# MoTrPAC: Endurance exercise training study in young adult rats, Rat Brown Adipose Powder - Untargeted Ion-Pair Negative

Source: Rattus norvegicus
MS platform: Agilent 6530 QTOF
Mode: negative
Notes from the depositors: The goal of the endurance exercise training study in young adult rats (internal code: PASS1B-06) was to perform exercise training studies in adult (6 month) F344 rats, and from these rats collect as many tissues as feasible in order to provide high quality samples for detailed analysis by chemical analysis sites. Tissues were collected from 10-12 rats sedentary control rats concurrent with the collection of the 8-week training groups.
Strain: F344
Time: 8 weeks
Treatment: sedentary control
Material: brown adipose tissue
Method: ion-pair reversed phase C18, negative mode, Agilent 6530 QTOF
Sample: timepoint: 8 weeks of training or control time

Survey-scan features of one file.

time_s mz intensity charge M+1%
12 478.978 2.6e3 - -
12 528.903 2.5e3 - -
15 362.292 2.3e3 - -
20 119.036 5.3e3 - -
20 640.956 2.1e3 - -
23 616.920 2.7e3 - -
25 638.964 2.7e3 - -
27 634.884 2.2e3 - -
31 558.958 3.3e3 - -
32 658.936 2.4e3 - -
38 716.922 2.1e3 - -
39 616.927 3.3e3 - -
41 562.980 2.1e3 - -
41 235.979 2.1e3 - -
43 536.914 2.6e3 - -
43 442.969 2.2e3 - -
44 370.918 2.3e3 - -
45 604.973 2.1e3 - -
47 622.972 2.6e3 - -
49 638.973 2.5e3 - -
49 99.926 2.5e3 - -
53 368.917 3.1e3 - -
53 458.969 2.1e3 - -
54 374.928 2.6e3 - -
54 554.886 2.4e3 - -
56 540.971 3.5e3 - -
57 370.916 2.9e3 - -
59 216.854 2.5e3 - -
59 676.934 2.3e3 - -
62 569.021 1.0e4 - -
62 733.029 5.0e3 - -
62 946.980 4.3e3 - -
62 1032.973 4.2e3 - -
62 383.014 4.2e3 - -
63 782.968 6.4e3 - -
63 984.978 4.2e3 - -
63 1130.957 3.9e3 - -
64 1141.949 4.5e3 - -
65 854.941 8.1e3 - -
65 1043.947 5.7e3 - -
65 1114.968 3.4e3 - -
66 811.905 1.1e4 - -
66 811.022 1.0e4 - -
66 533.942 1.0e4 - -
66 991.903 9.4e3 - -
66 1073.008 8.4e3 - -
66 337.983 8.3e3 - -
66 1155.011 8.3e3 - -
66 895.919 7.9e3 - -
66 896.906 7.6e3 - -
66 978.914 7.0e3 - -
66 354.954 6.1e3 - -
66 519.970 5.5e3 - -
66 158.993 5.3e3 - -
66 909.003 5.0e3 - -
66 1196.923 4.6e3 - -
66 1097.943 4.4e3 - -
66 1171.938 4.3e3 - -
66 1187.921 4.0e3 - -
66 1032.950 3.2e3 - -
67 1157.935 5.0e3 - -
68 797.046 9.1e3 - -
68 1157.016 5.7e3 - -
68 967.022 4.1e3 - -
69 1091.979 5.4e3 - -
70 154.063 8.6e3 - -
70 981.022 7.0e3 - -
70 168.077 3.9e3 - -
70 226.104 3.8e3 - -
70 201.027 2.9e3 - -
71 127.002 7.9e3 - -
71 169.049 5.3e3 - -
72 234.976 9.4e3 - -
72 116.929 5.4e3 - -
74 375.154 7.9e3 - -
74 268.104 5.6e3 - -
74 284.098 4.1e3 - -
74 150.079 3.6e3 - -
74 292.058 3.0e3 - -
74 161.046 2.9e3 - -
74 107.045 2.1e3 - -
75 471.151 1.1e4 - -
75 573.222 9.6e3 - -
75 345.143 9.5e3 - -
75 750.197 6.6e3 - -
75 271.004 5.8e3 - -
75 882.285 5.3e3 - -
75 127.052 4.6e3 - -
75 286.979 3.1e3 - -
75 528.107 2.8e3 - -
75 419.181 2.1e3 - -
76 846.194 9.7e3 - -
76 721.179 9.6e3 - -
76 535.142 7.8e3 - -
76 459.140 2.2e3 - -
77 508.122 5.7e3 - -
77 111.947 5.4e3 - -
77 616.130 5.1e3 - -
77 503.046 2.7e3 - -
77 521.032 2.5e3 - -
77 376.035 2.2e3 - -
78 339.064 7.6e3 - -
78 304.071 4.4e3 - -
78 81.955 2.9e3 - -
78 791.227 2.8e3 - -
78 299.106 2.6e3 - -
78 278.982 2.4e3 - -
79 466.124 5.9e3 1 15
80 118.052 9.3e3 - -
80 255.078 9.0e3 - -
80 642.231 7.0e3 - -
80 174.090 6.3e3 - -
80 291.045 4.1e3 - -
80 131.082 3.9e3 - -
80 298.115 3.8e3 - -
80 708.222 3.8e3 - -
80 533.144 2.2e3 - -
80 628.179 2.2e3 - -
81 327.125 8.8e3 1 20
81 1045.009 7.0e3 1 21
81 277.060 6.2e3 - -
81 166.030 6.0e3 - -
81 396.120 4.9e3 - -
81 89.025 4.4e3 - -
81 426.133 3.9e3 - -
81 430.150 3.6e3 - -
81 720.331 3.6e3 - -
81 267.104 3.3e3 - -
81 157.038 3.2e3 - -
81 424.098 2.7e3 - -
82 410.148 4.2e3 - -
82 411.098 3.9e3 - -
82 472.178 3.5e3 - -
82 796.284 3.1e3 1 33
83 59.015 9.0e3 - -
83 98.008 7.9e3 - -
83 114.057 6.4e3 - -
83 212.066 4.6e3 - -
83 169.009 4.5e3 - -
83 665.218 2.9e3 - -
84 598.189 5.2e3 - -
84 139.986 4.7e3 - -
84 313.129 4.5e3 - -
84 827.272 2.9e3 - -
84 303.133 2.8e3 - -
84 347.113 2.4e3 - -
84 341.110 2.3e3 - -
84 222.099 2.2e3 - -
84 346.017 2.1e3 - -
85 168.044 5.0e3 - -
85 103.041 4.8e3 - -
85 214.182 4.8e3 - -
85 293.065 3.9e3 - -
85 396.130 2.6e3 - -
85 401.169 2.4e3 - -
85 307.073 2.3e3 - -
86 173.010 7.5e3 - -
86 323.079 7.4e3 - -
86 299.139 4.9e3 - -
86 464.099 4.5e3 - -
86 129.020 3.4e3 - -
86 611.144 3.2e3 - -
86 383.098 3.1e3 - -
86 320.076 3.1e3 - -
86 287.010 2.8e3 - -
86 346.057 2.8e3 - -
86 211.003 2.7e3 - -
86 417.135 2.7e3 - -
87 121.089 1.0e4 - -
87 279.075 1.0e4 - -
87 274.061 8.1e3 1 12
87 239.116 4.4e3 - -
87 99.010 4.1e3 - -
87 112.988 3.8e3 - -
87 418.136 3.6e3 1 45
87 232.013 3.5e3 - -
87 260.150 3.2e3 - -
87 412.118 3.2e3 - -
87 142.999 3.1e3 - -
87 431.095 2.9e3 - -
87 436.059 2.6e3 - -
87 406.150 2.4e3 - -
88 296.136 7.2e3 - -
88 356.064 5.6e3 1 20
88 355.059 5.0e3 - -
88 331.119 4.9e3 - -
88 292.034 4.1e3 - -
88 343.163 3.1e3 - -
88 336.136 2.5e3 - -
88 494.121 2.5e3 - -
88 351.096 2.2e3 - -
88 442.074 2.2e3 - -
89 198.075 7.9e3 - -
89 201.049 2.5e3 - -
90 280.077 2.7e3 - -
90 437.063 2.4e3 - -
90 459.047 2.4e3 - -
90 438.069 2.2e3 - -
91 456.040 2.5e3 1 40
92 362.080 2.1e3 - -
95 314.028 3.5e3 - -
95 627.098 3.0e3 - -
96 605.114 2.7e3 - -
97 222.015 5.8e3 - -
97 585.049 2.1e3 - -
98 444.032 7.6e3 - -
98 281.031 5.2e3 - -
98 422.966 3.0e3 1 24
98 460.001 2.9e3 - -
98 318.982 2.9e3 - -
98 623.002 2.4e3 - -
98 607.033 2.3e3 - -
98 239.938 2.3e3 - -
98 601.018 2.1e3 - -
99 466.013 3.8e3 - -
99 255.953 3.8e3 - -
99 337.956 3.6e3 - -
99 383.098 3.1e3 - -
99 385.015 2.6e3 - -
99 764.017 2.1e3 - -
100 378.999 3.6e3 - -
100 477.974 2.5e3 - -
100 542.000 2.3e3 - -
101 319.983 8.3e3 - -
101 298.002 3.8e3 - -
101 495.946 2.7e3 - -
101 419.958 2.7e3 - -
101 501.962 2.5e3 - -
101 236.948 2.4e3 - -
101 395.971 2.3e3 1 42
102 401.986 6.2e3 1 21
102 483.989 2.8e3 - -
103 286.984 3.0e3 - -
104 193.023 3.4e3 - -
104 195.998 2.4e3 - -
105 308.965 3.0e3 - -
105 269.008 2.8e3 - -
105 245.032 2.6e3 - -
106 282.053 3.0e3 - -
106 498.979 2.5e3 - -
107 312.050 3.9e3 - -
107 311.046 3.7e3 - -
107 211.001 2.8e3 - -
107 491.019 2.3e3 - -
107 523.978 2.3e3 - -
107 483.083 2.2e3 - -
108 570.015 3.9e3 1 47
108 295.040 3.4e3 - -
108 512.027 2.5e3 - -
108 659.045 2.4e3 1 37
108 415.034 2.3e3 - -
109 375.135 8.4e3 1 21
109 319.076 8.2e3 - -
109 406.009 5.7e3 1 34
109 395.062 5.4e3 - -
109 477.065 5.3e3 1 26
109 563.997 4.5e3 - -
109 394.053 4.0e3 - -
109 413.035 3.8e3 - -
109 559.068 3.6e3 - -
109 577.040 3.3e3 - -
109 263.985 3.2e3 - -
109 565.992 3.1e3 - -
109 401.079 3.0e3 - -
109 495.036 2.9e3 - -
109 430.024 2.3e3 - -
109 653.023 2.2e3 - -
110 324.006 5.8e3 - -
110 488.011 5.2e3 1 31
110 328.107 4.9e3 - -
110 464.020 3.9e3 - -
110 481.993 3.9e3 - -
110 326.002 3.7e3 - -
110 233.021 3.6e3 - -
110 646.000 3.4e3 - -
110 286.105 3.4e3 - -
110 588.010 2.6e3 - -
110 287.962 2.4e3 - -
110 393.049 2.4e3 - -
110 412.935 2.3e3 - -
110 506.006 2.1e3 - -
111 470.039 7.9e3 - -
111 552.041 4.4e3 1 43
111 146.966 3.9e3 - -
111 546.024 3.4e3 - -
111 206.011 3.4e3 - -
111 628.024 2.5e3 - -
111 410.939 2.3e3 - -
111 476.059 2.2e3 - -
111 572.011 2.2e3 - -
111 581.973 2.1e3 - -
112 143.992 4.9e3 - -
113 340.995 3.8e3 - -
113 218.006 3.7e3 - -
113 478.985 2.7e3 - -
113 364.001 2.2e3 - -
114 119.036 4.6e3 - -
114 419.956 2.1e3 - -
115 1062.019 6.4e3 - -
115 955.971 6.3e3 - -
115 1155.977 5.3e3 - -
115 61.989 3.4e3 - -
115 680.962 2.6e3 - -
116 516.954 5.2e3 1 32
116 505.001 3.4e3 - -
116 173.013 3.3e3 - -
116 674.942 2.7e3 - -
116 235.978 2.6e3 - -
116 578.954 2.3e3 - -
116 370.919 2.2e3 - -
116 450.926 2.1e3 - -
117 574.949 4.2e3 - -
117 481.986 3.1e3 - -
117 368.922 2.7e3 - -
117 559.971 2.2e3 - -
118 236.972 9.5e3 - -
118 738.956 2.4e3 - -
118 732.932 2.3e3 - -
118 281.996 2.2e3 - -
118 314.873 2.1e3 - -
119 422.998 4.9e3 - -
119 598.957 3.6e3 - -
119 382.013 3.2e3 - -
119 210.922 2.3e3 - -
120 476.965 5.2e3 - -
120 714.960 3.7e3 1 31
120 464.014 3.3e3 - -
120 662.985 2.6e3 - -
120 483.984 2.3e3 - -
120 452.916 2.3e3 - -
120 698.935 2.2e3 - -
121 539.000 8.7e3 1 20
121 498.982 5.7e3 - -
121 621.001 5.6e3 - -
121 300.010 3.1e3 - -
121 399.984 2.7e3 - -
121 658.945 2.7e3 - -
121 534.924 2.5e3 - -
121 518.951 2.5e3 - -
121 508.938 2.4e3 - -
121 440.964 2.3e3 - -
121 469.031 2.2e3 - -
122 316.979 9.2e3 1 18
122 250.972 6.3e3 - -
122 434.951 5.0e3 1 34
122 562.987 4.7e3 - -
122 490.966 4.7e3 - -
122 632.958 3.5e3 - -
122 450.920 3.5e3 - -
122 616.925 3.0e3 - -
122 368.918 2.7e3 - -
122 627.018 2.6e3 - -
122 554.985 2.5e3 - -
122 654.962 2.3e3 - -
122 472.988 2.3e3 - -
122 639.973 2.2e3 - -
122 796.963 2.1e3 - -
122 238.969 2.1e3 - -
122 474.969 1.0e4 1 26
122 305.023 5.2e3 - -
122 574.957 5.0e3 - -
122 479.000 4.1e3 - -
122 334.974 3.7e3 - -
122 352.947 2.9e3 - -
122 374.927 2.8e3 - -
122 293.049 2.7e3 - -
122 410.950 2.5e3 - -
122 560.999 2.5e3 - -
122 514.959 2.5e3 - -
122 672.940 2.1e3 1 57
123 480.985 1.1e4 - -
123 556.971 1.0e4 1 24
123 456.996 9.8e3 - -
123 375.021 9.1e3 1 18
123 397.005 9.0e3 - -
123 332.976 6.6e3 - -
123 545.015 6.2e3 1 27
123 414.977 5.9e3 1 29
123 510.935 5.1e3 - -
123 293.021 5.0e3 - -
123 482.983 5.0e3 - -
123 315.003 4.8e3 - -
123 387.027 4.7e3 - -
123 321.019 4.5e3 - -
123 572.962 4.2e3 1 36
123 252.968 4.1e3 - -
123 496.975 4.0e3 - -
123 394.962 3.9e3 - -
123 580.984 3.6e3 - -
123 532.924 3.5e3 - -
123 640.970 3.5e3 - -
123 296.900 3.4e3 - -
123 576.942 3.4e3 - -
123 223.020 3.2e3 - -
123 550.891 3.2e3 - -
123 494.938 3.1e3 - -
123 512.933 3.0e3 - -
123 408.964 2.9e3 - -
123 378.905 2.8e3 - -
123 632.894 2.4e3 - -
